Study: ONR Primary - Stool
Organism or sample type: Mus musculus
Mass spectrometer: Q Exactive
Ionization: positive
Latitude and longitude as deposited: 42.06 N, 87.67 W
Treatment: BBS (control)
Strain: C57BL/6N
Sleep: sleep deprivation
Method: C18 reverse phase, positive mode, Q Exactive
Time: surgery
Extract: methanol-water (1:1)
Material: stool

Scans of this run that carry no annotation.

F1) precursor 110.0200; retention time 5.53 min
strong (>30%): 87.0041
medium (5-30%): 77.9989 96.0093 88.0042 67.0546
weak (<5%): 72.9373 90.9477 81.0700 97.0095 86.0063 81.0337 55.0547

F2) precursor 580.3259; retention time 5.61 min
strong (>30%): 162.0549 208.0606 355.2642 190.0498
weak (<5%): 145.1017 81.0704 163.0589 55.0550 356.2676 357.3042 101.0602 227.1785 337.2556 222.8727 302.1481 172.0769 131.0850 68.9629

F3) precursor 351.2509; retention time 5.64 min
strong (>30%): 351.2513
medium (5-30%): 95.0856 81.0702 328.7262 69.0706 133.8576 64.0359
weak (<5%): 61.0496

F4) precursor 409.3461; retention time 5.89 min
strong (>30%): 409.3492 95.0855 159.1170 201.1633 121.1010 81.0699 109.1013 107.0853 161.1329 119.0857
medium (5-30%): 145.1012 147.1168 135.1169 177.1643 175.1483 187.1482 149.1326 133.1012 215.1794 123.1171 105.0698 93.0699 149.0960 173.1329 189.1643 203.1800 67.0546 163.1487

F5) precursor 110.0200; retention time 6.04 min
strong (>30%): 87.0041
medium (5-30%): 77.9989 96.0093 88.0041 67.0546
weak (<5%): 97.0095 90.9476 72.9373 86.0065 81.0699

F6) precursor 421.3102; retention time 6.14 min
strong (>30%): 421.3064 185.1327 187.1477 95.0856 145.1017 119.0855 159.1169
medium (5-30%): 173.1327 133.1012 121.1012 135.1168 189.1639 109.1012 105.0698 201.1635 231.1377 161.1322 107.0854 175.1483 81.0700 147.1167 149.1327 93.0700 199.1474 233.1530 163.1482 183.1161 157.1011

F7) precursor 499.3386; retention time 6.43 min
strong (>30%): 236.1498 81.0698 121.1012 95.0855 74.0747 107.0854 292.1704 64.9396 71.9637 52.0475

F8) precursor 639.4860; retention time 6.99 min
strong (>30%): 339.2204 357.2310 321.2095
medium (5-30%): 639.4879 340.2236
weak (<5%): 322.2133 358.2350 375.2429 380.2470 321.1718

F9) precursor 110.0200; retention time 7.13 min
strong (>30%): 87.0040
medium (5-30%): 77.9989 67.0545 96.0092 88.0042
weak (<5%): 72.9373 97.0095 81.0700 90.9477 86.0063 69.0451 55.0547 68.0579

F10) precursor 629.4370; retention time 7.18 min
strong (>30%): 359.2162 629.4345
medium (5-30%): 315.1896 124.0248 460.6572 323.8607

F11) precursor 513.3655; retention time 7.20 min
strong (>30%): 513.3651
medium (5-30%): 341.3041
weak (<5%): 71.0857 390.4396

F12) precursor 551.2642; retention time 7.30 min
strong (>30%): 551.2642
medium (5-30%): 523.2709 451.2485
weak (<5%): 495.2760 373.0663 520.2396 118.0615 85.9554 53.0095

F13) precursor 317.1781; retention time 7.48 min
strong (>30%): 317.1776
weak (<5%): 56.9652 95.0855 203.9678 80.9201 168.8136 128.9866 99.0775

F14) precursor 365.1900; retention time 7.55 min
strong (>30%): 301.1450 319.1560
medium (5-30%): 281.1210 299.1304 279.1040 302.1479 175.1480 297.1154 283.1361
weak (<5%): 362.8217 72.9372 235.0619 290.0925 57.0704

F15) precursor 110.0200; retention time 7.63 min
strong (>30%): 87.0040
medium (5-30%): 77.9988 96.0092 88.0041
weak (<5%): 97.0095 72.9373 90.9477 67.0545 86.0065 81.0699 69.0450 74.9978

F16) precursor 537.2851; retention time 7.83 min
strong (>30%): 537.2845 282.2784
medium (5-30%): 281.2941 299.3056 509.2926 437.2711
weak (<5%): 510.2950 522.2596 285.1692 79.0887

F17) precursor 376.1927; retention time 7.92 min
strong (>30%): 335.1662
medium (5-30%): 333.1502 336.1691
weak (<5%): 331.1351 334.1630 255.0666 237.0570 376.1917 351.1617 353.1765 283.1139 90.9473 72.9372

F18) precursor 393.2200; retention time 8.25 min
strong (>30%): 329.1768 347.1878
medium (5-30%): 309.1503 311.1656 307.1340 327.1613 330.1801
weak (<5%): 352.1937 348.1926 72.9372 305.1187 365.1983 325.1481 90.9478 285.1146 121.1007 69.0699 243.0674 70.9583 329.7856 121.1608 107.0851

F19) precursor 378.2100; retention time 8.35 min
strong (>30%): 337.1818 355.1932 335.1671
medium (5-30%): 338.1856 72.9375 353.1798 333.1512
weak (<5%): 121.1019 351.1710 148.1004 178.9581 79.1059

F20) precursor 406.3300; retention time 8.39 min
strong (>30%): 360.3235 406.3286
medium (5-30%): 201.1629 361.3279 187.1479 203.1789
weak (<5%): 177.1634 215.1777 149.1325 109.1012 159.1166 95.0856 213.1640 173.1329 145.1010 163.1479 121.1006 119.0857 148.0107 107.0850 219.8459 105.0695 71.0857 227.9844 147.1162 194.0641 77.0818 175.1467

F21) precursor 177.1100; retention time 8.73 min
strong (>30%): 177.1134 153.9365 135.9261
medium (5-30%): 88.0214 136.0865 137.0944 119.0493 94.8994 136.0206 134.0704 136.0511
weak (<5%): 105.1338 159.0668 111.9684

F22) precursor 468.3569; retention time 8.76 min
strong (>30%): 468.3567
medium (5-30%): 186.0649 305.2812
weak (<5%): 187.0364 215.9687 182.9055

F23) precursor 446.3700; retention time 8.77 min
strong (>30%): 428.3645 165.0909 164.0826
medium (5-30%): 429.3694 205.1223
weak (<5%): 159.0236 120.9266 109.9773 168.0962

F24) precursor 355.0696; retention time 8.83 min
strong (>30%): 91.0573 285.0088 355.0700 73.0470
medium (5-30%): 95.0159 79.0211 131.0884 93.0365 61.0107 268.9773 117.0726 75.0264 77.0056 331.3024 303.0198 71.0860
weak (<5%): 114.0734 286.0102 135.0833 313.2914 107.0521 57.0704 97.1013 159.1173 62.9902 314.2938 81.0702 332.3051

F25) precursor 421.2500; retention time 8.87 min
strong (>30%): 357.2083
medium (5-30%): 375.2184 339.1978 337.1821 335.1670 358.2127 355.1927
weak (<5%): 353.1767 338.1833 380.2241 333.1503 157.1766 217.0212 108.0181 197.1139 90.0924 75.9698 55.9884

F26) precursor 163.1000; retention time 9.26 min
strong (>30%): 113.9635 131.9741 163.0976 72.9373
medium (5-30%): 90.9477
weak (<5%): 71.9295 133.9532 154.9899 122.0710 105.0334 136.0863 55.9347 71.9404 108.9582 112.9667 89.9394 99.9480

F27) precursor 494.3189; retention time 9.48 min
strong (>30%): 365.1677 309.1042 253.0419
medium (5-30%): 421.2326 57.0703 366.1712
weak (<5%): 477.2928 254.0462 169.9321 226.0705 136.9357 97.9993 138.1645 199.9552 50.9036

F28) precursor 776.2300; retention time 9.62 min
strong (>30%): 91.0574 355.0695 299.0613 285.0092 359.0281 73.0471 167.0555 225.0432 223.0634
medium (5-30%): 429.0912 371.1035 281.0519 356.0709 239.0963 300.0646 149.0453 373.0800 341.0204 299.0924 216.9190 297.0815
weak (<5%): 62.0395

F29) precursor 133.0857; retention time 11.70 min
strong (>30%): 89.0596
medium (5-30%): 64.9275 89.0019 98.0073 123.9638 90.0008 117.9590

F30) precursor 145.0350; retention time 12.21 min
strong (>30%): 122.0191
medium (5-30%): 121.9660 84.9597 97.0076 62.9294
weak (<5%): 102.9703 104.0083 103.9552 78.9972 145.0351 120.0236 120.9648 60.9868 126.9552 123.0228
